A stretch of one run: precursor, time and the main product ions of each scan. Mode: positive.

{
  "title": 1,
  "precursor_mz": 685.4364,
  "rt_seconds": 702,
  "mass": [683.627,685.436],
  "height": [0.006,1.000]
}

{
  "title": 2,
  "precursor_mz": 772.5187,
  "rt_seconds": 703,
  "mass": [394.309,395.313,396.324,397.327,412.320,414.335,700.564,701.566,704.595,736.541],
  "height": [1.000,0.259,0.459,0.065,0.126,0.048,0.183,0.090,0.174,0.080]
}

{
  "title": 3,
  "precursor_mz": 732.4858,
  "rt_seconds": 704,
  "mass": [332.294,354.277,355.282,356.288,372.288,390.255,660.533,661.536,662.537,696.507],
  "height": [0.036,1.000,0.246,0.036,0.133,0.084,0.566,0.203,0.053,0.058]
}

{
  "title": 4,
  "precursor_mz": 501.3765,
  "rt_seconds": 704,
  "mass": [123.041,164.080,195.101,197.080,237.109,255.125,305.157,499.252,499.358,501.376],
  "height": [0.039,0.018,0.024,0.018,0.029,0.026,0.021,0.018,0.020,1.000]
}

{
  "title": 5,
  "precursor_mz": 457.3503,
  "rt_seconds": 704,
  "mass": [123.042,137.059,181.084,197.080,209.079,255.120,267.123,455.223,455.269,457.349],
  "height": [0.046,0.031,0.033,0.021,0.021,0.025,0.030,0.025,0.023,1.000]
}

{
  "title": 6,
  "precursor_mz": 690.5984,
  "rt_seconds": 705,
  "mass": [123.043,137.057,181.082,197.078,329.155,687.445,687.580,688.444,688.585,690.599],
  "height": [0.027,0.018,0.015,0.022,0.018,0.036,0.054,0.014,0.027,1.000]
}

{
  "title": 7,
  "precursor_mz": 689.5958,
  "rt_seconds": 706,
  "mass": [123.041,197.080,209.076,329.155,619.445,686.439,686.582,687.448,687.582,689.596],
  "height": [0.018,0.014,0.010,0.010,0.009,0.059,0.012,0.024,0.048,1.000]
}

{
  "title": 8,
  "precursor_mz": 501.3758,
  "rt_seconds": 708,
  "mass": [123.043,181.082,195.100,235.131,253.142,255.123,311.150,499.240,499.359,501.377],
  "height": [0.061,0.036,0.024,0.018,0.019,0.029,0.019,0.023,0.022,1.000]
}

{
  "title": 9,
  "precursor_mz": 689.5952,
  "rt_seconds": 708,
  "mass": [123.041,181.085,209.079,329.156,385.183,619.439,686.441,687.443,687.584,689.593],
  "height": [0.137,0.102,0.101,0.096,0.083,0.130,0.598,0.234,0.477,1.000]
}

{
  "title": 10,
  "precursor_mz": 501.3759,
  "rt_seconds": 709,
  "mass": [123.041,179.069,179.105,181.085,195.100,209.078,237.110,251.123,295.152,501.376],
  "height": [0.041,0.032,0.022,0.032,0.026,0.022,0.024,0.023,0.023,1.000]
}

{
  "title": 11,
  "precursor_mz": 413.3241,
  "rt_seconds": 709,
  "mass": [123.043,181.080,205.085,209.080,223.094,237.110,255.118,411.195,411.310,413.324],
  "height": [0.074,0.034,0.029,0.051,0.056,0.059,0.038,0.033,0.027,1.000]
}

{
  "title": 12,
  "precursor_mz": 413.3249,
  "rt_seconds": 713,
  "mass": [123.043,183.069,193.082,209.080,223.095,251.098,255.120,281.131,411.233,413.324],
  "height": [0.067,0.030,0.028,0.040,0.057,0.023,0.029,0.023,0.022,1.000]
}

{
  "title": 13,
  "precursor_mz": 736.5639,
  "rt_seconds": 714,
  "mass": [181.082,193.080,209.076,253.110,295.151,396.325,397.183,432.301,734.543,736.565],
  "height": [0.007,0.008,0.006,0.005,0.008,0.029,0.006,0.006,0.005,1.000]
}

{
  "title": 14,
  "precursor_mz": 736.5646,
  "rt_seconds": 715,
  "mass": [123.042,195.100,396.323,736.565],
  "height": [0.014,0.006,0.021,1.000]
}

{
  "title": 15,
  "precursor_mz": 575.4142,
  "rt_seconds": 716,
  "mass": [123.042,195.099,197.080,211.093,295.152,329.158,573.295,573.386,573.520,575.414],
  "height": [0.031,0.014,0.014,0.011,0.012,0.018,0.013,0.017,0.012,1.000]
}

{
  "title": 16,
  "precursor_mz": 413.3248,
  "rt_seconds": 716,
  "mass": [121.066,123.041,125.022,181.085,209.075,223.094,255.120,267.126,411.200,413.324],
  "height": [0.026,0.082,0.026,0.024,0.062,0.047,0.026,0.030,0.025,1.000]
}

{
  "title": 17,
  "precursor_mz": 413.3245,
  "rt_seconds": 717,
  "mass": [95.047,123.042,137.055,179.066,197.074,209.078,223.092,263.126,281.102,413.325],
  "height": [0.027,0.051,0.041,0.032,0.042,0.084,0.038,0.026,0.033,1.000]
}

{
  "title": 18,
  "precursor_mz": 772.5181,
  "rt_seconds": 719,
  "mass": [372.328,394.310,395.313,412.320,430.287,432.285,700.565,701.568,702.569,736.544],
  "height": [0.055,1.000,0.238,0.127,0.138,0.043,0.387,0.177,0.041,0.059]
}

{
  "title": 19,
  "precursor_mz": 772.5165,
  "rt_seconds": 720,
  "mass": [372.327,394.309,395.312,396.316,412.318,430.286,700.564,701.568,702.573,736.539],
  "height": [0.054,1.000,0.239,0.038,0.106,0.117,0.361,0.171,0.042,0.045]
}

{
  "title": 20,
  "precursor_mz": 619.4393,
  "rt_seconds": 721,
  "mass": [123.042,137.059,197.081,253.109,279.158,329.153,617.342,617.420,617.469,619.439],
  "height": [0.033,0.029,0.021,0.020,0.014,0.021,0.015,0.040,0.024,1.000]
}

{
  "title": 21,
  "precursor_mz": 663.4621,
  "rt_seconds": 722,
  "mass": [121.062,123.040,137.055,181.082,237.107,283.114,329.158,661.339,661.445,663.461],
  "height": [0.020,0.052,0.026,0.030,0.050,0.022,0.029,0.028,0.034,1.000]
}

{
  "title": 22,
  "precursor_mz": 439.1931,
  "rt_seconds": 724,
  "mass": [123.041,137.056,179.068,181.084,193.083,209.079,237.108,267.118,307.148,437.240],
  "height": [1.000,0.497,0.840,0.550,0.502,0.720,0.568,0.646,0.696,0.854]
}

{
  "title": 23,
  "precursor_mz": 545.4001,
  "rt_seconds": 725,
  "mass": [123.042,124.048,137.059,181.080,195.097,237.110,295.152,543.390,543.443,545.400],
  "height": [0.032,0.017,0.017,0.020,0.020,0.022,0.021,0.039,0.018,1.000]
}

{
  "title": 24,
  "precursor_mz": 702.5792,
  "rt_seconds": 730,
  "mass": [123.041,137.058,195.099,396.323,397.327,398.332,699.541,699.575,699.638,702.578],
  "height": [0.022,0.025,0.020,1.000,0.289,0.032,0.025,0.029,0.029,0.148]
}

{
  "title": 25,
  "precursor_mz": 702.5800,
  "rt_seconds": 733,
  "mass": [123.041,197.081,253.103,269.138,329.158,396.324,397.327,699.576,700.624,702.578],
  "height": [0.043,0.045,0.037,0.049,0.036,1.000,0.226,0.043,0.039,0.175]
}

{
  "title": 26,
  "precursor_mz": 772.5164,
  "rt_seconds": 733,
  "mass": [372.326,394.308,395.311,396.316,412.319,430.284,700.564,701.567,702.569,736.540],
  "height": [0.050,1.000,0.256,0.035,0.093,0.081,0.366,0.160,0.035,0.062]
}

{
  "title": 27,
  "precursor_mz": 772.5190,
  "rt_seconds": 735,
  "mass": [372.328,394.309,395.313,396.318,412.320,430.287,700.565,701.569,702.573,736.541],
  "height": [0.046,1.000,0.253,0.036,0.112,0.112,0.371,0.168,0.043,0.060]
}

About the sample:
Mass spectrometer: maXis
Method: LC-MS/MS positive mode, maXis Q-ToF
Run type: standard
Material: synthetic N-acyl amide mixture from C20:3 fatty acid
Dataset: Synthetic mixtures of acyl amides
Keywords: acyl amides, lipid
Repository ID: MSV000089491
